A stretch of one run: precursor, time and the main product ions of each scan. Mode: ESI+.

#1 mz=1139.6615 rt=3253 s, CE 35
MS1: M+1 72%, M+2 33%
1010.4973 = 5
1081.5541 = 100
1111.5452 = 3
1121.5701 = 38

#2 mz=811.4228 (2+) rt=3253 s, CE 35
666.4681 = 14
679.9677 = 21
680.5740 = 34
722.9905 = 14
727.7856 = 3
728.5200 = 4
736.8323 = 100
737.5115 = 25
788.4988 = 24
793.6522 = 11
794.5807 = 3
802.1255 = 4
995.4682 = 4
1065.4368 = 3
1066.4426 = 7
1164.4885 = 7
1165.4773 = 18
1166.5243 = 6
1222.5066 = 10

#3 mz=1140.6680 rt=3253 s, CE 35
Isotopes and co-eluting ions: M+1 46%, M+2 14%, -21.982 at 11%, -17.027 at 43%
1010.5055 = 5
1011.6355 = 4
1053.6935 = 4
1081.5767 = 98
1082.5796 = 100
1112.6096 = 3
1121.6125 = 35
1122.5986 = 44

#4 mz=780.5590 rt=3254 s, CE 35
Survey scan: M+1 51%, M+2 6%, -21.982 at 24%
307.1307 = 17
393.9661 = 19
437.8028 = 13
467.5258 = 27
500.5820 = 23
502.4432 = 61
511.8301 = 12
518.2246 = 36
521.1814 = 68
523.0396 = 20
524.3190 = 5
547.9569 = 32
548.8290 = 16
572.5294 = 10
596.9234 = 12
597.6207 = 28
598.8621 = 24
603.5779 = 23
639.3318 = 100
645.4091 = 9
682.4576 = 52
697.4212 = 39
709.1606 = 5
713.0616 = 5
716.6292 = 7
721.1691 = 38
725.3793 = 17
735.3253 = 13
744.1520 = 20
762.5381 = 43
763.6646 = 21
772.1727 = 8

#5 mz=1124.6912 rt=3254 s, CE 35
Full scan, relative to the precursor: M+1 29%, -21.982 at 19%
995.5841 = 7
1038.6611 = 4
1065.8129 = 18
1066.6042 = 100
1067.6865 = 4
1096.6320 = 3
1106.5525 = 30

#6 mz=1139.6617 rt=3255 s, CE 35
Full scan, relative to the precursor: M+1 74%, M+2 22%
1010.5187 = 5
1053.5726 = 3
1081.5671 = 100
1082.4946 = 3
1111.5156 = 3
1121.5518 = 39

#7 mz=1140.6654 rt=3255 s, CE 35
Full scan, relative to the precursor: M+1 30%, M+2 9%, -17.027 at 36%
1011.4929 = 4
1054.6035 = 3
1081.7753 = 30
1082.6396 = 100
1083.5586 = 3
1112.4908 = 4
1121.7744 = 8
1122.5811 = 41

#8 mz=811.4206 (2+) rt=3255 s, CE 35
666.1716 = 11
666.9318 = 6
680.2313 = 59
680.9734 = 18
722.7718 = 14
723.5357 = 6
728.1671 = 6
736.7549 = 100
737.5095 = 38
788.4647 = 19
793.5760 = 10
794.4324 = 3
802.0499 = 5
995.5598 = 5
1065.4993 = 3
1066.4601 = 9
1067.5342 = 4
1164.5348 = 9
1165.5586 = 21
1166.4761 = 7
1221.4060 = 3
1222.4729 = 8

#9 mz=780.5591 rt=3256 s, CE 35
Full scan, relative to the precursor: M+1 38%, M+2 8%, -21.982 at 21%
247.2157 = 18
251.0662 = 14
277.1899 = 12
446.4167 = 22
449.1503 = 7
467.7357 = 8
470.2985 = 7
500.2833 = 58
501.3401 = 7
502.2711 = 43
503.2056 = 11
518.1281 = 23
520.1069 = 19
521.4091 = 20
522.7148 = 15
524.3557 = 11
549.3013 = 25
551.8650 = 8
582.5405 = 33
587.5362 = 10
597.5471 = 57
614.2940 = 11
621.4243 = 13
639.4483 = 58
645.3212 = 9
664.4296 = 12
665.0967 = 14
678.2272 = 32
680.7267 = 9
682.5403 = 39
697.4293 = 70
708.4992 = 9
720.1005 = 15
721.3291 = 100
730.1266 = 11
762.4819 = 77

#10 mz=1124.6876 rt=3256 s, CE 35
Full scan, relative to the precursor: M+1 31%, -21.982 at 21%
995.6794 = 7
1038.6509 = 4
1065.7307 = 19
1066.5809 = 100
1105.8409 = 3
1106.5779 = 24

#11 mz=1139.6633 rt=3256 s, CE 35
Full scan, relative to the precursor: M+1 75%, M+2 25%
1010.5016 = 4
1081.5660 = 100
1082.5631 = 4
1121.5603 = 38

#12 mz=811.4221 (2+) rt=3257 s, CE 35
666.1812 = 10
666.9408 = 5
680.2283 = 51
680.9813 = 15
722.7267 = 12
723.4584 = 4
728.1065 = 6
736.3651 = 13
736.9777 = 100
737.9606 = 5
788.2575 = 12
788.8988 = 9
793.3433 = 4
794.2014 = 6
802.1399 = 4
995.3359 = 4
1065.5781 = 7
1066.5408 = 8
1164.4861 = 8
1165.4995 = 18
1166.5398 = 5
1222.5264 = 8

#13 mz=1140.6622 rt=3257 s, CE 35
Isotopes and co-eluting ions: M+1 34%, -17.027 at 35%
1011.5609 = 4
1054.5935 = 3
1081.5441 = 51
1082.5769 = 100
1121.6166 = 20
1122.5933 = 40

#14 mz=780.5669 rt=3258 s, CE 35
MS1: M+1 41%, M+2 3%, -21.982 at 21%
240.2196 = 30
305.2398 = 24
307.3156 = 13
309.3210 = 85
349.2517 = 9
421.3056 = 16
429.2104 = 10
435.2076 = 8
455.2379 = 8
456.3153 = 13
467.4420 = 12
491.2919 = 12
497.9270 = 33
500.2720 = 57
502.2658 = 85
518.2767 = 13
520.7466 = 29
521.4978 = 21
523.1582 = 14
547.9565 = 44
553.7449 = 87
556.1562 = 18
572.5139 = 31
589.5370 = 10
597.3690 = 45
599.3537 = 25
603.2466 = 12
623.4141 = 17
624.9235 = 68
636.3005 = 10
639.2189 = 64
697.5063 = 59
713.8124 = 38
721.4196 = 100
722.5272 = 48
756.8905 = 20

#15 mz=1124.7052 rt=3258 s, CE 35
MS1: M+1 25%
995.6354 = 7
1038.5143 = 4
1066.5344 = 100
1067.5336 = 4
1096.5981 = 3
1106.6213 = 24

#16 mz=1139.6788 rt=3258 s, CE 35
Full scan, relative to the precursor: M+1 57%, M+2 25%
1010.5254 = 4
1081.5840 = 100
1082.5481 = 4
1111.6245 = 4
1121.5454 = 41

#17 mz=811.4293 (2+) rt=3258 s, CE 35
666.1727 = 9
666.8885 = 4
680.2368 = 41
680.9485 = 12
722.8211 = 10
723.4734 = 6
728.1882 = 5
736.9020 = 100
737.9114 = 4
788.3050 = 12
788.9694 = 5
793.6474 = 8
802.1609 = 4
1066.5276 = 7
1164.5048 = 7
1165.5470 = 15
1166.5459 = 5
1222.5352 = 7

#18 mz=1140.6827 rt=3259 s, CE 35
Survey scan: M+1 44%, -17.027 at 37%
1011.5155 = 5
1054.5697 = 3
1082.0043 = 44
1082.6310 = 100
1083.5647 = 4
1112.6497 = 4
1121.9714 = 9
1122.6212 = 47

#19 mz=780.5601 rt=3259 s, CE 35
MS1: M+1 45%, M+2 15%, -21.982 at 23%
219.8871 = 7
229.1682 = 10
308.1760 = 25
309.3459 = 31
364.7222 = 5
379.2458 = 5
425.4630 = 15
443.2071 = 4
467.3609 = 12
470.0837 = 18
478.4197 = 9
492.1097 = 6
497.3713 = 7
498.3347 = 9
500.5098 = 45
502.2913 = 47
518.3873 = 42
520.2397 = 10
521.2549 = 21
548.5574 = 78
597.4052 = 10
621.1532 = 4
636.4289 = 14
639.3091 = 30
685.4609 = 7
697.1329 = 29
699.9233 = 12
717.0726 = 12
721.1201 = 100
721.9547 = 26
724.4851 = 15
736.6232 = 7
737.6974 = 6
741.4618 = 13
752.1002 = 6
762.5729 = 22

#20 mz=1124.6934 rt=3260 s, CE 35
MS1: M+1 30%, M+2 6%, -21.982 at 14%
995.5796 = 8
1038.6085 = 3
1065.6755 = 16
1066.6051 = 100
1067.4951 = 4
1096.5100 = 4
1105.8662 = 4
1106.6589 = 26

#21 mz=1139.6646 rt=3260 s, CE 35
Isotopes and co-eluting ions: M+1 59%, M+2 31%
1010.4651 = 4
1081.5085 = 100
1121.5916 = 37

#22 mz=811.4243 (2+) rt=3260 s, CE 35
666.2069 = 7
667.0379 = 3
680.2620 = 37
680.9637 = 14
722.8090 = 9
727.7322 = 5
728.3693 = 4
736.9719 = 100
788.4894 = 21
802.2022 = 3
1065.4210 = 4
1066.5093 = 5
1164.5007 = 7
1165.4897 = 16
1166.4373 = 6
1222.4623 = 5

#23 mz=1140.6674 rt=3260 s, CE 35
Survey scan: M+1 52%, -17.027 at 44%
1011.5205 = 4
1054.5631 = 3
1081.8010 = 37
1082.6230 = 100
1121.6796 = 16
1122.5682 = 42

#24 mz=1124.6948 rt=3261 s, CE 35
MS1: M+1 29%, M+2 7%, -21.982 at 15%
995.6075 = 5
1066.5229 = 100
1067.6801 = 3
1096.6831 = 3
1106.5713 = 23

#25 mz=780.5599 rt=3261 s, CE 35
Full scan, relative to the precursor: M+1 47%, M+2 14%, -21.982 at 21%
291.3160 = 17
307.2906 = 14
313.3027 = 13
353.4201 = 7
358.2081 = 10
368.0404 = 7
467.4520 = 43
471.5360 = 10
485.6648 = 13
498.1230 = 30
500.4160 = 100
502.3591 = 57
509.4902 = 23
518.4305 = 26
520.4393 = 23
522.2211 = 9
548.5869 = 80
569.5152 = 11
572.5755 = 19
582.3318 = 9
587.5130 = 12
593.4466 = 8
597.4550 = 26
607.9991 = 10
616.8511 = 9
639.4176 = 18
652.6700 = 7
682.3560 = 23
691.1260 = 9
697.4905 = 37
700.6945 = 15
719.2165 = 21
721.4059 = 84
737.3476 = 19
746.9747 = 17
762.6589 = 14

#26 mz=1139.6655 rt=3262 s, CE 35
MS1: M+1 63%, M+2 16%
1010.5264 = 4
1081.5198 = 100
1082.7346 = 4
1121.6150 = 41

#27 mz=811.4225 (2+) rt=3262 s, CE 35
308.2820 = 3
666.3065 = 18
680.1651 = 54
680.8990 = 17
722.8723 = 16
723.7353 = 5
727.7531 = 3
728.4363 = 5
736.7851 = 100
737.4473 = 37
788.5209 = 22
793.5921 = 12
794.5632 = 3
802.0831 = 4
995.4697 = 4
1065.4126 = 5
1066.4412 = 8
1164.4836 = 8
1165.4897 = 22
1166.5076 = 6
1221.5226 = 4
1222.5288 = 9

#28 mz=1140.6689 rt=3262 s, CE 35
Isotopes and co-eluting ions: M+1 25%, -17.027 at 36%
1011.6193 = 4
1081.4910 = 40
1082.5378 = 100
1121.5748 = 15
1122.5253 = 40

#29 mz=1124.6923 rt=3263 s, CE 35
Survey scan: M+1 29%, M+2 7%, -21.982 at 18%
995.6125 = 8
1038.6389 = 4
1065.7600 = 27
1066.6298 = 100
1067.5498 = 4
1096.6554 = 3
1105.7441 = 5
1106.6326 = 26

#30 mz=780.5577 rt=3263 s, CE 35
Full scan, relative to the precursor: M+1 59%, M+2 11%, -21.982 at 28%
268.2312 = 11
308.9829 = 16
311.1276 = 12
339.3750 = 27
393.1688 = 9
443.3307 = 6
466.9222 = 11
495.3641 = 9
500.5272 = 27
502.4742 = 28
518.3145 = 44
520.0416 = 21
520.6703 = 33
523.7999 = 11
524.5396 = 12
527.2838 = 5
544.6993 = 8
569.0519 = 7
572.4238 = 7
597.6699 = 28
608.2220 = 7
639.2519 = 56
658.1492 = 7
669.7808 = 16
673.3119 = 7
675.1255 = 6
677.3310 = 7
682.3289 = 10
697.4575 = 37
699.5717 = 12
721.4050 = 100
722.2728 = 12
733.6323 = 20
758.5665 = 15
762.2949 = 26
765.7602 = 5

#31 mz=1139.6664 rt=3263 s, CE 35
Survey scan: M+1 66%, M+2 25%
1010.5647 = 4
1081.5264 = 100
1082.6108 = 4
1121.5615 = 39

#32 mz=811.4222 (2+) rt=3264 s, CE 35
666.2528 = 12
666.9299 = 5
680.1888 = 47
680.9650 = 17
722.7675 = 15
723.5093 = 5
728.1345 = 8
736.7668 = 100
737.3984 = 28
738.0364 = 5
788.4841 = 25
793.7415 = 10
794.6458 = 4
802.1758 = 4
995.4240 = 4
1065.4673 = 4
1066.4578 = 9
1164.5686 = 7
1165.5321 = 17
1166.5491 = 7
1221.4352 = 3
1222.4679 = 9

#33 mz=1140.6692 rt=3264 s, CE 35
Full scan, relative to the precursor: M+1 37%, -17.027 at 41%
1011.6788 = 5
1054.4797 = 3
1081.4954 = 21
1082.5620 = 100
1083.5691 = 3
1121.8701 = 12
1122.6196 = 36

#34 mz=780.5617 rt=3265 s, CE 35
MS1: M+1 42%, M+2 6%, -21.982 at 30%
288.1124 = 12
307.1273 = 19
308.3397 = 15
345.6871 = 17
367.2416 = 7
379.1130 = 16
397.1904 = 26
441.7634 = 44
467.1241 = 9
470.0192 = 27
494.7253 = 19
497.1320 = 5
500.1164 = 15
502.2982 = 52
518.4265 = 62
520.2926 = 7
548.4946 = 48
579.8622 = 36
597.3594 = 35
600.6969 = 25
619.4024 = 27
627.5081 = 8
639.2339 = 55
663.3087 = 13
666.8959 = 11
674.1938 = 6
721.2252 = 100
722.5532 = 14
724.6752 = 9
735.4562 = 7
753.6366 = 32
755.9855 = 38
757.8671 = 43
762.6146 = 6

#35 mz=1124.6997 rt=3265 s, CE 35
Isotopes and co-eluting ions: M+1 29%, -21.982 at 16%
994.7213 = 3
995.6765 = 7
1038.6365 = 4
1065.7281 = 54
1066.6244 = 100
1067.5803 = 4
1096.6105 = 4
1105.5980 = 8
1106.6006 = 28

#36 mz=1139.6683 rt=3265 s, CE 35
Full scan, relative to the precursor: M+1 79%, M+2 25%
1010.4871 = 4
1081.5421 = 100
1082.6060 = 3
1121.5891 = 36

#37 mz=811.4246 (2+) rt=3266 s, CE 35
308.1232 = 3
666.1730 = 12
666.8655 = 3
680.3683 = 65
681.4371 = 4
722.7969 = 13
723.5937 = 4
728.0909 = 5
736.8238 = 100
737.5402 = 25
788.5258 = 28
793.6477 = 8
794.4725 = 3
802.0467 = 4
995.3953 = 4
1065.3843 = 4
1066.4225 = 8
1164.4432 = 7
1165.4851 = 22
1166.5784 = 5
1222.5017 = 9

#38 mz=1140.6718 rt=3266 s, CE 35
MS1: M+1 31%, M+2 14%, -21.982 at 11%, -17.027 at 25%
1010.5208 = 3
1011.6758 = 5
1054.6398 = 3
1081.6340 = 83
1082.5792 = 100
1121.5844 = 29
1122.6263 = 41

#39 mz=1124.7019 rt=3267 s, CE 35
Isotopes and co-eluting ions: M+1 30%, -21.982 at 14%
995.6692 = 8
1038.6039 = 4
1065.6863 = 28
1066.5767 = 100
1067.5520 = 4
1096.5978 = 4
1105.7223 = 5
1106.6193 = 23

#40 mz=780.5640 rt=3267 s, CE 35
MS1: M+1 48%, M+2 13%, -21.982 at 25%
306.8154 = 11
307.7773 = 17
350.9307 = 7
425.0947 = 19
464.2457 = 8
467.5297 = 9
470.2784 = 12
500.4849 = 100
502.2676 = 24
518.3533 = 27
520.2366 = 19
522.6646 = 27
525.7056 = 9
548.4299 = 23
553.3048 = 35
569.6926 = 11
572.3251 = 23
577.3726 = 7
593.1304 = 9
597.3289 = 19
621.2860 = 8
638.7949 = 9
639.5059 = 19
642.5353 = 7
648.7910 = 7
660.2831 = 11
682.3555 = 12
697.1852 = 15
709.2211 = 12
717.1784 = 10
721.1848 = 99
722.4564 = 9
734.4551 = 8
749.1577 = 31
755.5446 = 21
763.1382 = 11

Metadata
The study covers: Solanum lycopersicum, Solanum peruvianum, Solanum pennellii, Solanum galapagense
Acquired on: LTQ-FT (Thermo Fisher Scientific)
Sample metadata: tissue: fruit; organism: Solanum lycopersicum; cultivar: Micro-Tom
Project: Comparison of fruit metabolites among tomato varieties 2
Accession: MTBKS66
